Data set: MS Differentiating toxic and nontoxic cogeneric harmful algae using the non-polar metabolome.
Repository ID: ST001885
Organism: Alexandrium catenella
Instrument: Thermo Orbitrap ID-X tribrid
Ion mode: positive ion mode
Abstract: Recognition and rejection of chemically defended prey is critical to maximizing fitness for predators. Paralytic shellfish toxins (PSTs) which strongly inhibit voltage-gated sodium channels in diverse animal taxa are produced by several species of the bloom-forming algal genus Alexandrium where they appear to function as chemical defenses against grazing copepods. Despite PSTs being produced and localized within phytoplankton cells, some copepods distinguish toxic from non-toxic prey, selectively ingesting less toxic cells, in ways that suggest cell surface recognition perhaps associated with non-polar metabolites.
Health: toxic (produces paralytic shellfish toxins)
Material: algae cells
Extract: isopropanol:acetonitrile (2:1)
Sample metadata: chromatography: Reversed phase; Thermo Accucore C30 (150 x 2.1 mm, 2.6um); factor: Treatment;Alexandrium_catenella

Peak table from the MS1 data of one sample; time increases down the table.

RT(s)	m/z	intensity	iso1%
581	848.771	7.2e5	55
581	850.786	7.2e5	-
581	894.755	5.4e5	69
581	868.739	4.1e5	31
582	1408.284	4.8e5	131
583	1403.328	3.2e6	105
583	1386.302	4.6e5	102
584	1159.057	1.9e6	69
584	1036.927	9.7e5	73
584	1203.120	2.5e6	81
584	1137.997	2.5e6	77
584	1217.136	2.0e6	93
584	1377.313	1.5e6	117
585	1107.026	8.8e5	77
585	1088.958	6.5e5	81
585	1351.297	4.5e5	104
587	448.327	5.5e5	-
587	988.927	4.3e6	63
587	1059.005	5.1e5	81
587	1073.021	4.1e5	89
588	1032.989	4.1e6	73
588	1047.005	3.3e6	72
588	967.866	2.7e6	62
589	936.896	1.3e6	67
597	990.942	5.9e5	78
601	922.786	7.9e5	66
601	876.802	7.8e5	62
601	822.755	6.7e5	51
601	848.770	6.7e5	63
601	850.786	5.7e5	59
601	894.755	4.9e5	62
610	923.789	4.8e5	14
610	894.755	4.7e5	62
610	868.739	3.9e5	49
610	226.951	4.5e5	-
611	1301.166	1.0e6	97
611	493.408	1.6e6	-
615	922.786	7.2e5	63
615	876.802	6.5e5	55
615	822.755	5.6e5	67
615	848.770	5.4e5	67
615	850.786	4.8e5	55
615	894.755	4.3e5	79
621	479.392	3.0e6	-
627	922.786	4.5e5	68
627	848.770	4.4e5	49
627	822.755	4.1e5	67
627	876.802	3.9e5	77
646	876.802	5.9e5	54
646	850.786	4.1e5	49
646	822.755	4.0e5	44
666	414.270	8.7e5	-
673	922.786	8.3e5	63
673	876.802	7.3e5	60
673	822.755	7.1e5	47
673	848.770	6.6e5	60
673	894.755	5.4e5	59
673	850.786	4.4e5	62
682	480.396	4.9e5	-
688	413.266	3.3e6	-
688	301.141	1.4e6	19
689	393.297	5.5e5	-
698	922.786	9.7e5	63
698	848.770	8.2e5	50
698	822.755	8.0e5	49
698	876.802	7.4e5	64
698	894.755	5.9e5	72
698	868.739	4.1e5	61
698	448.327	3.8e5	-
698	968.770	3.7e5	-
701	896.770	1.2e6	-
705	968.770	3.3e6	72
705	794.724	3.2e6	60
705	886.692	3.2e6	52
705	948.802	2.5e6	65
705	750.559	2.5e6	48
705	940.739	2.2e6	62
705	872.604	2.1e6	65
705	886.620	2.1e6	52
705	860.677	1.7e6	53
705	914.724	1.7e6	73
705	784.500	1.6e6	50
705	764.575	1.5e6	52
705	872.771	1.5e6	70
705	840.708	1.5e6	47
705	994.786	1.5e6	61
705	932.677	1.4e6	53
705	846.755	1.4e6	54
705	844.739	1.4e6	57
705	918.755	1.3e6	62
705	892.833	1.2e6	52
705	827.710	1.2e6	47
705	927.742	1.2e6	79
705	853.726	1.1e6	55
705	881.757	1.1e6	70
705	874.786	1.0e6	44
705	899.710	1.0e6	80
705	832.646	1.0e6	49
705	906.849	1.0e6	58
705	946.880	1.0e6	68
